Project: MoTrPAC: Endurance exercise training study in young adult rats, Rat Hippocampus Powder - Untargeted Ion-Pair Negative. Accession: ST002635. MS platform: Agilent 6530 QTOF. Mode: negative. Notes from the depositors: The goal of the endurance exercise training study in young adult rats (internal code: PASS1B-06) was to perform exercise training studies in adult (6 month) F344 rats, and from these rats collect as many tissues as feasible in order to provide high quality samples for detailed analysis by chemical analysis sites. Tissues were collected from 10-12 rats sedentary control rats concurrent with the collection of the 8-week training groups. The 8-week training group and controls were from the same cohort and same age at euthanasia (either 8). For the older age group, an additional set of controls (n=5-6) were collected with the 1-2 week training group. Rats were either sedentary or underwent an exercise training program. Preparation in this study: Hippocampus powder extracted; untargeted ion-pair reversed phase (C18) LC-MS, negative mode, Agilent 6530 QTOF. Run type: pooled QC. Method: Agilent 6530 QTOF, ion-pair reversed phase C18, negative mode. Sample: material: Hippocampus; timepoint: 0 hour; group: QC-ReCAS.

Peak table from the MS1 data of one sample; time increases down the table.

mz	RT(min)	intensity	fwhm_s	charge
650.928	1.95	7.9e2	13	-
600.953	1.95	7.1e2	10	-
656.955	1.97	1.6e3	12	-
135.031	1.97	9.6e2	6	-
550.889	1.97	8.8e2	23	-
774.917	1.97	8.4e2	9	-
456.995	1.98	1.6e3	19	-
672.945	1.98	1.1e3	6	-
686.976	1.98	7.1e2	10	-
496.982	1.98	7.1e2	7	-
774.933	1.98	7.1e2	7	-
604.973	1.98	6.9e2	14	-
720.972	2.00	1.4e3	15	-
616.926	2.00	1.3e3	9	-
714.892	2.00	1.2e3	13	-
652.927	2.00	1.1e3	12	-
490.966	2.00	8.5e2	8	-
722.970	2.00	8.2e2	12	-
422.997	2.00	8.1e2	24	-
682.951	2.00	7.7e2	13	-
840.937	2.00	6.5e2	18	-
545.016	2.01	2.0e3	20	-
558.967	2.01	1.8e3	17	-
479.005	2.01	1.3e3	8	-
714.958	2.01	1.2e3	16	-
703.002	2.01	1.1e3	14	-
756.945	2.01	9.0e2	16	1
374.992	2.01	9.0e2	22	-
802.976	2.01	8.0e2	16	-
740.935	2.01	7.7e2	13	-
638.974	2.03	2.4e3	18	1
217.004	2.03	2.3e3	11	-
562.987	2.03	2.0e3	17	-
374.995	2.03	1.9e3	7	-
498.982	2.03	1.8e3	15	-
580.987	2.03	1.7e3	17	-
397.006	2.03	1.6e3	8	-
662.988	2.03	1.3e3	15	-
381.009	2.03	1.3e3	11	-
627.019	2.03	1.1e3	22	-
